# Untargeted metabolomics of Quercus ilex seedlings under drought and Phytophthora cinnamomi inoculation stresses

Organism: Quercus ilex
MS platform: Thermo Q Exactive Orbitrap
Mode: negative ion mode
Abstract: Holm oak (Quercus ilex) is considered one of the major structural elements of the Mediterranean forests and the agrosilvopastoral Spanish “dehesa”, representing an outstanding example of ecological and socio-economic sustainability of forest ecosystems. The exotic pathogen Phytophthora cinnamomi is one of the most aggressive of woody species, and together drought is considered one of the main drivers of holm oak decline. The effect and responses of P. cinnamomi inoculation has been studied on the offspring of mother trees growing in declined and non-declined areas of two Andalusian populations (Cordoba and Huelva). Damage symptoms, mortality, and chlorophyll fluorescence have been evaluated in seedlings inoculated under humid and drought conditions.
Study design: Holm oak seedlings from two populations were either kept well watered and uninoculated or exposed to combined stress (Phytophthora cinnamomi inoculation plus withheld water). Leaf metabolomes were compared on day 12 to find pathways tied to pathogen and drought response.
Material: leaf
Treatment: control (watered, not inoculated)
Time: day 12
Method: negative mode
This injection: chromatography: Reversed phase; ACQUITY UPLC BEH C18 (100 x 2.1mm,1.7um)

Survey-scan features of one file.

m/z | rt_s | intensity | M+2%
89.0243 | 1 | 1.1e6 | -
161.0453 | 2 | 2.9e6 | -
235.9259 | 2 | 8.7e6 | -
241.8919 | 2 | 6.5e6 | -
198.9362 | 2 | 2.9e6 | -
112.9816 | 2 | 2.4e6 | -
78.9589 | 4 | 6.1e6 | -
144.9232 | 4 | 1.4e6 | -
196.8946 | 5 | 2.0e6 | -
112.9821 | 6 | 2.0e6 | -
134.8949 | 6 | 1.3e6 | -
89.0243 | 7 | 1.1e6 | -
78.9589 | 7 | 6.4e6 | -
78.9589 | 9 | 6.5e6 | -
117.9285 | 9 | 2.3e6 | -
336.8869 | 9 | 7.9e5 | -
248.9601 | 10 | 1.1e6 | -
98.9737 | 10 | 7.8e5 | -
112.9896 | 10 | 2.1e6 | -
78.9589 | 12 | 6.3e6 | -
309.8792 | 12 | 1.5e6 | -
112.9817 | 15 | 2.3e6 | -
78.9589 | 16 | 6.7e6 | -
117.9285 | 16 | 2.0e6 | -
101.0242 | 18 | 7.7e5 | -
117.9285 | 19 | 2.1e6 | -
78.9589 | 20 | 6.1e6 | -
117.9286 | 21 | 2.0e6 | -
207.9310 | 22 | 6.1e6 | -
78.9590 | 23 | 5.6e6 | -
190.9283 | 23 | 1.2e6 | -
231.9314 | 23 | 1.7e6 | -
237.8974 | 23 | 1.1e6 | -
221.9466 | 24 | 8.5e5 | -
212.9386 | 24 | 1.5e6 | -
184.9436 | 24 | 1.1e6 | -
256.9550 | 24 | 8.9e5 | -
164.9443 | 24 | 4.4e6 | 13
192.9392 | 24 | 2.0e6 | -
262.9212 | 24 | 2.0e6 | -
232.9316 | 24 | 1.3e6 | -
278.9246 | 25 | 5.8e6 | 27
275.9057 | 25 | 2.4e6 | 14
322.9410 | 25 | 1.7e6 | -
148.9495 | 25 | 1.5e6 | 39
292.9580 | 25 | 9.6e5 | -
294.9021 | 25 | 9.4e5 | -
324.9299 | 25 | 8.9e5 | -
392.9050 | 25 | 2.1e6 | 38
262.9300 | 25 | 1.9e6 | 70
158.9711 | 25 | 1.1e6 | -
389.8863 | 25 | 1.0e6 | 30
264.9632 | 25 | 9.2e5 | -
332.9380 | 25 | 8.8e5 | -
293.8830 | 25 | 8.1e5 | -
161.9794 | 26 | 8.2e5 | -
131.9843 | 26 | 2.3e6 | -
146.9611 | 26 | 9.6e5 | -
630.8770 | 26 | 9.5e5 | -
587.9061 | 26 | 1.6e6 | -
614.8994 | 26 | 1.5e6 | -
616.8986 | 26 | 1.3e6 | 31
615.9008 | 26 | 1.2e6 | -
603.8831 | 26 | 1.0e6 | -
746.8573 | 26 | 8.8e5 | 35
503.8796 | 26 | 8.3e5 | -
729.8807 | 26 | 7.9e5 | -
114.9884 | 27 | 7.6e6 | 14
516.8966 | 27 | 7.3e6 | 45
417.8921 | 27 | 7.1e6 | -
502.9175 | 27 | 7.1e6 | 21
501.9209 | 27 | 6.7e6 | -
472.9245 | 27 | 5.8e6 | -
276.9536 | 27 | 4.6e6 | -
418.8937 | 27 | 4.0e6 | -
474.9225 | 27 | 3.5e6 | -
473.9255 | 27 | 3.4e6 | -
532.8740 | 27 | 2.4e6 | 31
531.8721 | 27 | 2.2e6 | -
419.8888 | 27 | 2.1e6 | -
586.9049 | 27 | 2.0e6 | -
433.8695 | 27 | 1.9e6 | -
102.9886 | 27 | 1.9e6 | 18
358.9442 | 27 | 1.8e6 | -
588.9032 | 27 | 1.8e6 | -
275.9168 | 27 | 1.3e6 | -
488.9022 | 27 | 1.3e6 | 37
602.8821 | 27 | 1.2e6 | -
319.8892 | 27 | 1.2e6 | -
730.8799 | 27 | 1.2e6 | 44
547.8498 | 27 | 1.1e6 | 37
604.8807 | 27 | 8.8e5 | -
426.9184 | 27 | 8.2e5 | -
359.9451 | 27 | 7.9e5 | -
145.9416 | 27 | 3.2e6 | -
312.9029 | 27 | 1.8e6 | 63
454.9266 | 27 | 3.9e6 | 39
426.9313 | 27 | 2.3e6 | -
70.9988 | 27 | 8.2e5 | -
284.9081 | 27 | 7.7e5 | -
408.9335 | 28 | 8.4e6 | -
152.9784 | 28 | 7.5e6 | -
150.9827 | 28 | 7.1e6 | -
189.9314 | 28 | 6.1e6 | -
91.0036 | 28 | 4.5e6 | -
356.9224 | 28 | 4.2e6 | -
470.9032 | 28 | 3.1e6 | -
100.9335 | 28 | 2.8e6 | -
538.8885 | 28 | 2.5e6 | -
371.8989 | 28 | 2.1e6 | -
134.9878 | 28 | 1.5e6 | -
312.9512 | 28 | 1.5e6 | -
606.8765 | 28 | 1.4e6 | -
372.8982 | 28 | 1.0e6 | -
190.9283 | 28 | 9.5e5 | -
590.9023 | 28 | 9.0e5 | -
380.9385 | 28 | 8.3e5 | -
242.9390 | 28 | 8.2e6 | 23
228.9634 | 28 | 7.8e6 | -
424.9078 | 28 | 7.4e6 | 37
227.9662 | 28 | 7.2e6 | 3
132.9233 | 28 | 3.8e6 | -
492.8954 | 28 | 3.6e6 | -
440.8821 | 28 | 2.7e6 | -
508.8692 | 28 | 2.7e6 | -
560.8823 | 28 | 2.6e6 | -
576.8570 | 28 | 2.4e6 | -
257.9188 | 28 | 2.3e6 | -
476.9207 | 28 | 2.1e6 | -
210.9921 | 28 | 1.7e6 | -
325.9061 | 28 | 1.2e6 | -
393.8934 | 28 | 1.1e6 | -
544.9081 | 28 | 9.9e5 | -
446.9021 | 28 | 4.3e6 | 21
462.8762 | 28 | 4.0e6 | 26
326.9008 | 28 | 3.8e6 | 22
530.8633 | 28 | 3.3e6 | 29
514.8891 | 28 | 2.4e6 | -
430.9279 | 28 | 2.2e6 | -
546.8375 | 28 | 2.1e6 | 34
598.8508 | 28 | 2.1e6 | -
478.8504 | 28 | 1.8e6 | 31
682.8121 | 28 | 1.3e6 | 40
582.8768 | 28 | 1.3e6 | -
666.8383 | 28 | 1.2e6 | -
750.7998 | 28 | 9.7e5 | -
409.8675 | 28 | 9.6e5 | -
498.9157 | 28 | 8.1e5 | -
614.8249 | 29 | 2.0e6 | 34
410.8626 | 29 | 1.9e6 | 37
630.7990 | 29 | 9.7e5 | -
698.7863 | 29 | 9.2e5 | -
562.8119 | 29 | 8.8e5 | -
500.8446 | 29 | 8.5e6 | 23
568.8316 | 29 | 6.0e6 | 25
552.8577 | 29 | 5.2e6 | 16
468.8964 | 29 | 5.2e6 | 7
516.8180 | 29 | 5.0e6 | 28
584.8056 | 29 | 4.4e6 | 34
296.8819 | 29 | 4.3e6 | -
636.8192 | 29 | 3.7e6 | 25
448.8309 | 29 | 3.4e6 | -
652.7931 | 29 | 3.4e6 | 31
384.9351 | 29 | 3.1e6 | -
212.9208 | 29 | 2.9e6 | -
720.7804 | 29 | 2.4e6 | 39
620.8452 | 29 | 2.3e6 | -
668.7671 | 29 | 2.2e6 | -
536.8836 | 29 | 2.2e6 | -
736.7542 | 29 | 2.0e6 | -
600.7796 | 29 | 2.0e6 | -
704.8063 | 29 | 2.0e6 | 29
380.8433 | 29 | 1.8e6 | -
804.7421 | 29 | 1.7e6 | -
232.9865 | 29 | 1.5e6 | -
788.7682 | 29 | 1.5e6 | -
257.0656 | 29 | 1.5e6 | -
452.9227 | 29 | 1.4e6 | -
532.7920 | 29 | 1.2e6 | -
820.7161 | 29 | 1.1e6 | -
872.7292 | 29 | 1.1e6 | -
309.0791 | 29 | 1.1e6 | -
604.8712 | 29 | 1.1e6 | -
772.7941 | 29 | 1.0e6 | -
752.7283 | 29 | 1.0e6 | -
688.8329 | 29 | 1.0e6 | -
856.7552 | 29 | 9.7e5 | -
888.7032 | 29 | 9.5e5 | -
298.8800 | 29 | 9.0e5 | -
450.8288 | 29 | 8.8e5 | -
738.7532 | 29 | 8.5e5 | -
684.7408 | 29 | 7.9e5 | -
173.1042 | 29 | 6.6e6 | -
241.0917 | 29 | 3.7e6 | -
325.0528 | 29 | 1.1e6 | -
393.0403 | 29 | 9.3e5 | -
194.1032 | 29 | 2.8e6 | -
164.9473 | 29 | 2.5e6 | -
270.8908 | 29 | 2.0e6 | -
186.9293 | 29 | 1.8e6 | -
